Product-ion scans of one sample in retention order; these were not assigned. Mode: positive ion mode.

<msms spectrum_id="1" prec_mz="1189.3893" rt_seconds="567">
<mz>810.5809 809.5912 808.5919 788.5996 787.6007 786.6097 783.5754 782.5593 750.5100 749.5174 626.5139 625.5161 185.0757 184.0708 146.9804</mz>
<intensity>3.7 11.5 21.4 2.2 11.4 15.9 2.5 4.5 2.8 8.4 2.4 6.1 5.9 100.0 6.2</intensity>
</msms>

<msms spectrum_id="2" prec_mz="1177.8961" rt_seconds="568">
<mz>810.5938 809.5854 808.5823 787.5906 786.5973 783.5651 782.5644 761.5822 760.5859 749.5012 724.4790 723.4920 625.5143 603.5352 569.3030 198.0832 191.0699 186.0772 185.0708 184.0712 146.9771 133.0879</mz>
<intensity>2.9 6.2 13.7 5.3 10.4 3.5 7.9 2.3 4.7 4.5 2.5 5.1 4.4 2.8 2.4 2.1 2.8 2.5 4.9 100.0 5.6 2.2</intensity>
</msms>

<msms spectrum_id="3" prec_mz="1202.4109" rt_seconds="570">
<mz>834.5850 833.5901 832.5958 810.5955 809.5811 808.5833 787.6053 786.5980 783.5798 782.5607 776.5712 750.5201 749.5098 627.5291 626.5217 625.5151 198.0922 185.0748 184.0718 146.9805 146.9591</mz>
<intensity>2.0 4.3 5.8 7.3 14.1 26.7 4.7 11.1 2.3 3.4 2.1 4.2 9.0 2.5 5.7 7.9 2.1 5.8 100.0 6.9 2.2</intensity>
</msms>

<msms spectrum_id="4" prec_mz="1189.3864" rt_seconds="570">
<mz>810.5837 809.5874 808.5841 808.5104 787.6088 786.6038 784.5878 783.5760 782.5705 760.5875 750.4957 749.5125 626.5156 625.5166 603.5339 198.0875 186.0782 185.0766 184.0717 146.9806</mz>
<intensity>5.5 12.5 24.4 2.4 6.4 14.7 3.1 2.8 4.3 2.0 2.4 8.3 2.3 6.8 2.4 2.5 2.8 4.1 100.0 7.6</intensity>
</msms>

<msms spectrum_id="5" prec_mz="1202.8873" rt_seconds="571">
<mz>835.6711 834.6039 833.6452 833.5825 832.5906 812.6046 811.6067 810.5889 809.5887 809.5145 808.5848 807.5682 787.6091 786.6021 782.5568 751.5134 750.5189 749.5021 650.5385 649.5289 625.5101 604.5359 198.0922 185.0737 184.0715 146.9816 86.0913</mz>
<intensity>2.8 2.6 3.2 5.0 4.3 2.2 3.5 6.1 20.5 3.0 24.6 2.1 5.2 13.4 4.0 3.0 7.4 8.0 2.2 2.2 7.2 2.5 2.8 3.6 100.0 11.5 4.0</intensity>
</msms>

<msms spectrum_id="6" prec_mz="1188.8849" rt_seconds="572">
<mz>811.6026 810.5874 809.5845 808.5799 788.6028 787.6135 786.5978 783.5713 782.5643 750.5095 749.5127 626.5266 625.5184 198.0885 185.0755 184.0722 146.9812</mz>
<intensity>2.3 3.3 10.6 22.0 2.7 5.2 14.3 3.2 5.8 5.0 7.3 3.8 4.4 3.2 5.7 100.0 7.9</intensity>
</msms>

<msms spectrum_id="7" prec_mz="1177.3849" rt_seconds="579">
<mz>810.6013 809.5743 808.5809 787.5947 786.5986 783.5640 782.5594 781.5529 780.5489 760.5825 758.5500 751.5170 750.5084 749.5063 723.4987 721.4660 626.5212 625.5241 603.5417 600.4951 198.0852 185.0743 184.0711 146.9807</mz>
<intensity>3.4 7.4 16.1 7.3 12.8 5.5 7.8 3.8 2.9 4.0 2.4 2.5 2.2 8.5 4.5 2.7 4.0 6.6 2.8 2.3 3.3 8.5 100.0 7.0</intensity>
</msms>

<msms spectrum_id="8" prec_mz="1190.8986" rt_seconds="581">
<mz>832.5926 810.5973 809.5829 808.5811 788.6241 787.5999 786.5960 783.5840 782.5669 780.5464 758.5753 750.5076 749.5108 723.4855 625.5154 185.0750 184.0721 146.9795</mz>
<intensity>2.9 4.7 15.4 24.8 2.0 7.3 16.3 4.1 4.9 2.3 2.7 3.8 11.1 2.4 7.9 9.0 100.0 12.7</intensity>
</msms>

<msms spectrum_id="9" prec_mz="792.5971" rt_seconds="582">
<mz>186.0772 185.0758 184.0720 124.9987</mz>
<intensity>11.6 18.4 100.0 2.1</intensity>
</msms>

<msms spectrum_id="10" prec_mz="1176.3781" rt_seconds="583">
<mz>810.6036 810.5780 809.5909 808.5880 808.4888 787.6041 786.5933 784.5718 783.5815 782.5657 781.5660 780.5410 760.5969 758.5740 750.5149 749.5020 723.5007 626.5099 625.5153 603.5284 599.4981 185.0737 184.0720 146.9787 86.0936</mz>
<intensity>2.7 2.3 8.3 15.4 2.5 5.8 7.8 2.1 3.1 5.9 4.5 5.0 3.6 5.3 3.7 7.0 3.9 4.2 3.9 3.1 3.9 8.5 100.0 11.0 3.0</intensity>
</msms>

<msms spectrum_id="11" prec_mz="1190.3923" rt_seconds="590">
<mz>835.6435 832.5934 810.5869 809.5872 808.5827 788.6105 787.6099 786.6026 782.5648 781.5474 780.5585 758.5653 750.5219 749.5148 749.4703 626.5108 625.5021 604.5385 598.4905 191.0676 185.0736 184.0719 147.0441 146.9796</mz>
<intensity>2.3 2.1 4.9 14.1 34.6 3.3 8.7 12.6 5.9 4.3 5.2 3.2 5.2 9.8 2.9 5.0 9.0 2.8 2.1 2.3 6.1 100.0 2.2 10.0</intensity>
</msms>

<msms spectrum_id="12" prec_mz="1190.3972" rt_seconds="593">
<mz>832.6085 810.5888 809.5812 809.5030 808.5756 787.6181 786.5944 783.5640 782.5668 781.5543 780.5378 751.5018 750.5043 749.5458 749.5031 749.4090 723.4922 721.4503 649.5107 626.5164 625.5157 603.5242 597.4878 184.0708 146.9823 133.0825 125.0019 104.1059</mz>
<intensity>3.2 7.3 11.8 2.9 24.6 3.1 20.1 2.7 9.0 2.3 5.1 2.2 3.6 5.8 7.4 2.4 3.7 4.5 2.4 4.6 10.3 2.4 3.2 100.0 11.8 2.9 3.5 2.8</intensity>
</msms>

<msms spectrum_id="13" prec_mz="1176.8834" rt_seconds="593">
<mz>810.5981 809.5862 808.5922 788.6025 787.5975 786.5941 783.5718 782.5742 781.5637 780.5549 760.5784 759.5776 758.5698 750.5138 749.5073 723.4983 722.4941 721.4755 626.5653 626.5260 625.5184 603.5410 599.4872 597.4830 198.0855 185.0758 184.0719 146.9789</mz>
<intensity>5.8 13.0 17.4 3.6 9.5 14.2 4.9 9.7 6.4 8.7 2.6 5.2 5.7 3.0 9.4 3.5 3.5 5.0 2.3 4.3 10.6 2.9 3.3 3.7 3.7 9.4 100.0 7.0</intensity>
</msms>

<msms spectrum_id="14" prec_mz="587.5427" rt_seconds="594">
<mz>587.5497</mz>
<intensity>100.0</intensity>
</msms>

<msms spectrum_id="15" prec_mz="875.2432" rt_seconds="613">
<mz>808.5992 625.5230 503.1052 430.0851 429.0777 415.0384 373.0827 360.0284 359.0303 357.0677 356.0706 355.0701 344.9723 341.0219 326.9636 300.0596 299.0600 295.1046 287.0051 285.0122 281.0526 240.0868 239.0915 225.0456 221.0844 184.0735 167.0552 146.9826</mz>
<intensity>6.1 5.5 8.4 12.5 5.8 7.0 15.4 9.6 11.2 13.4 30.6 100.0 13.3 5.9 6.0 28.5 62.2 5.3 5.5 11.0 17.3 10.0 44.6 5.5 15.0 16.3 9.1 8.3</intensity>
</msms>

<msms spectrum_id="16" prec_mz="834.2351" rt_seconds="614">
<mz>832.5797 773.5115 650.5405 649.5147 429.0788 415.0350 400.9785 373.0768 359.0244 357.0721 356.0689 355.0684 300.0620 299.0626 295.0941 285.0106 282.0518 281.0496 240.0953 239.0915 225.0409 221.0828 207.0363 184.0706 167.0539 149.0395 147.0637 146.9811</mz>
<intensity>24.5 16.4 11.0 26.0 17.4 22.3 8.7 17.4 26.6 25.5 48.4 70.0 9.8 34.7 8.3 12.9 10.2 15.4 11.9 40.1 27.0 20.4 8.4 100.0 24.0 8.4 8.3 33.6</intensity>
</msms>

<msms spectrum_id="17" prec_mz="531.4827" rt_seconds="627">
<mz>531.4838 531.3685 531.3087</mz>
<intensity>100.0 7.2 4.2</intensity>
</msms>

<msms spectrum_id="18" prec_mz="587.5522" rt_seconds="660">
<mz>587.5447 355.9820</mz>
<intensity>100.0 5.5</intensity>
</msms>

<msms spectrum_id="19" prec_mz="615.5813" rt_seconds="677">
<mz>615.5739 559.5107</mz>
<intensity>100.0 14.9</intensity>
</msms>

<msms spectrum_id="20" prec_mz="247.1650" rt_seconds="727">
<mz>189.1106 165.1105 149.0870 148.0857 125.0860 124.0848 107.0596</mz>
<intensity>3.2 6.4 5.5 27.0 10.1 100.0 15.2</intensity>
</msms>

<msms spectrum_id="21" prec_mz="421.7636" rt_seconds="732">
<mz>335.1643 334.1678 333.1492 225.0388 203.0185 201.0049 199.0248 191.0002 189.0038 187.0045 185.0083 184.0720 183.0290 182.9939 181.0240 176.9847 174.9891 170.9939 169.0137 165.0195 163.0138 157.0136 154.9994 142.9945 140.9834 130.9990 124.9982 86.0944</mz>
<intensity>40.3 18.7 21.7 12.8 17.0 10.1 15.4 27.8 55.0 12.4 22.9 100.0 9.4 10.2 23.2 13.6 33.9 17.5 11.3 9.4 89.5 11.8 9.5 11.1 14.7 15.1 58.5 15.8</intensity>
</msms>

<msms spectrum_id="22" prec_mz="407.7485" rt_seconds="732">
<mz>336.1693 335.1643 334.1642 333.1492 258.0023 225.0412 203.0173 199.0247 199.0028 191.0000 189.0038 187.0055 185.0099 184.9891 184.0709 181.0237 176.9844 174.9887 170.9935 169.0123 163.0140 157.0143 142.9986 142.9780 140.9836 130.9982 124.9978 86.0958</mz>
<intensity>10.3 50.1 14.0 18.3 11.2 13.9 14.0 19.7 11.5 17.1 46.3 12.4 31.7 11.4 100.0 25.0 16.4 32.5 21.3 15.1 82.5 13.0 17.2 11.2 17.6 15.4 37.9 21.3</intensity>
</msms>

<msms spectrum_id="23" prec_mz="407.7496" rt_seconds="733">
<mz>355.1920 337.1725 336.1703 335.1651 334.1633 333.1499 331.1335 258.0026 203.0190 201.0048 199.0241 190.9981 189.0030 185.0100 184.0713 181.0243 176.9852 174.9880 170.9945 169.0120 163.0135 157.0140 154.9990 142.9989 140.9821 130.9989 124.9979 86.0947</mz>
<intensity>12.4 11.8 15.8 75.1 15.7 30.2 11.4 12.5 19.0 11.8 11.0 13.6 41.6 22.0 100.0 20.8 12.4 30.9 17.2 10.5 92.0 16.2 11.0 13.6 14.1 16.9 51.7 16.7</intensity>
</msms>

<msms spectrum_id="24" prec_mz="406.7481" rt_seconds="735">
<mz>355.1919 353.1787 351.1602 337.1821 336.1665 335.1649 334.1643 333.1506 331.1372 283.2623 283.1118 256.0038 255.0678 243.0695 241.0496 237.0542 214.9386 191.0016 189.0042 185.0101 184.0709 181.0250 178.9788 174.9869 163.0140 153.0196 124.9976 86.0945</mz>
<intensity>17.7 10.9 13.4 9.0 17.8 100.0 13.2 42.4 16.5 7.2 8.5 15.6 10.7 6.8 8.4 7.2 8.0 7.4 15.7 8.3 48.7 18.1 8.1 10.0 53.7 6.8 30.7 15.6</intensity>
</msms>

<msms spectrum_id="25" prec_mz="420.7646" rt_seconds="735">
<mz>357.2115 355.1927 353.1759 351.1607 340.2214 339.2142 337.1869 336.1689 335.1651 334.1625 333.1526 331.2141 331.1305 285.1222 283.1115 256.0029 255.0682 190.9982 189.0042 184.0717 181.0229 174.9899 169.0108 167.0352 163.0151 157.0153 124.9981 86.0954</mz>
<intensity>9.8 9.8 13.0 18.0 7.8 24.1 10.0 18.4 100.0 15.1 53.6 9.2 18.0 7.7 8.2 9.7 14.1 9.3 18.8 46.5 16.8 7.6 7.0 6.4 77.7 7.8 30.1 16.1</intensity>
</msms>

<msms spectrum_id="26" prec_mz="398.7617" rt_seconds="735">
<mz>360.2173 357.2283 355.2143 340.2208 339.2180 338.2077 337.2039 332.2168 331.2132 321.2066 320.1983 319.1917 314.2038 313.2020 295.1924 258.0379 216.9769 184.0714 181.0242 163.0140 151.9795 148.9607 137.0014 133.9694 124.9980 115.9592 98.9828 86.0942</mz>
<intensity>3.5 3.1 7.5 5.3 21.6 18.0 100.0 3.7 11.0 9.3 5.1 30.3 2.7 11.9 3.6 2.6 4.7 13.6 4.9 25.8 2.3 2.4 2.6 6.1 8.5 7.4 2.5 6.0</intensity>
</msms>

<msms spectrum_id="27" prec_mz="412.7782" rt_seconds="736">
<mz>360.2176 359.2489 357.2228 355.2157 342.2395 341.2367 340.2257 339.2169 338.2087 337.2039 323.2213 321.2083 320.1968 319.1924 319.1556 311.3059 216.9783 198.9638 184.0729 181.0276 172.9515 163.0152 124.9982 86.0953</mz>
<intensity>2.5 5.4 2.2 6.7 2.7 11.8 2.3 11.5 16.9 100.0 3.4 4.0 8.0 40.7 2.9 2.5 3.5 3.0 15.5 3.4 2.2 19.7 9.3 3.9</intensity>
</msms>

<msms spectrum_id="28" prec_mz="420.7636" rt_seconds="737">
<mz>375.2170 357.2083 353.1791 351.1627 339.2209 337.1967 336.1656 335.1644 334.1578 333.1519 331.1368 321.2092 283.1145 281.0984 255.9992 255.0677 243.0722 241.0600 188.9989 188.9815 184.0719 181.0229 178.9811 174.9904 164.0191 163.0139 124.9991 86.0940</mz>
<intensity>9.1 6.8 10.8 21.2 23.8 10.4 20.0 100.0 9.7 48.5 14.4 8.3 10.4 7.4 10.2 14.3 6.8 9.8 8.1 6.3 39.6 12.7 6.7 8.6 6.6 72.5 21.7 15.3</intensity>
</msms>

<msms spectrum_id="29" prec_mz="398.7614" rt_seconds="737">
<mz>395.9624 375.9578 360.2167 355.2089 340.2161 339.2191 338.2079 337.2033 331.2159 321.2076 320.1989 319.1927 314.2066 313.2033 295.1914 258.0396 247.9292 216.9793 198.9629 184.0696 181.0231 163.0136 162.9476 133.9675 124.9976 116.9735 115.9591 86.0941</mz>
<intensity>3.1 3.1 2.8 3.9 2.9 18.8 14.6 100.0 19.7 4.6 5.4 26.6 3.6 14.4 4.4 4.3 4.6 5.0 3.0 8.8 4.3 21.2 3.9 12.9 14.2 3.2 13.4 2.5</intensity>
</msms>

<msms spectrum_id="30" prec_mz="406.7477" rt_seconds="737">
<mz>355.1889 353.1789 351.1576 337.1779 336.1687 335.1668 334.1557 333.1486 331.1276 327.1672 309.1489 285.1247 283.1124 256.0036 255.0680 241.0495 229.0580 189.0033 184.0721 181.0244 178.9770 169.0132 166.9752 164.0173 163.0142 124.9965 98.9834 86.0954</mz>
<intensity>22.6 17.8 17.0 12.4 28.4 100.0 12.7 47.0 14.8 7.3 7.7 8.1 12.9 20.3 14.0 14.8 10.8 11.6 50.9 21.5 8.1 8.5 8.0 9.1 74.7 19.0 7.3 14.3</intensity>
</msms>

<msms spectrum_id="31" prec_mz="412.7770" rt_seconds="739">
<mz>360.2181 359.2466 355.2127 344.7595 341.2326 341.1902 339.2170 338.2046 337.2039 332.8134 323.2280 321.1994 320.1987 319.1935 250.9386 222.9103 216.9758 210.9245 198.9677 184.0701 181.0239 176.9158 169.0216 163.0141 162.9478 156.8886 124.9993 86.0918</mz>
<intensity>5.9 10.6 10.2 3.5 7.2 3.8 6.2 25.8 100.0 3.3 6.3 5.0 6.8 21.9 6.3 3.3 6.4 3.3 4.5 11.6 6.7 3.9 3.8 22.4 3.3 3.5 10.8 4.1</intensity>
</msms>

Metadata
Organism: Homo sapiens
Mass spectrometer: maXis
Study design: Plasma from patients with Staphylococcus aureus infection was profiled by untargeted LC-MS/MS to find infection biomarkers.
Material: plasma
Dataset: S aureus infection biomarkers
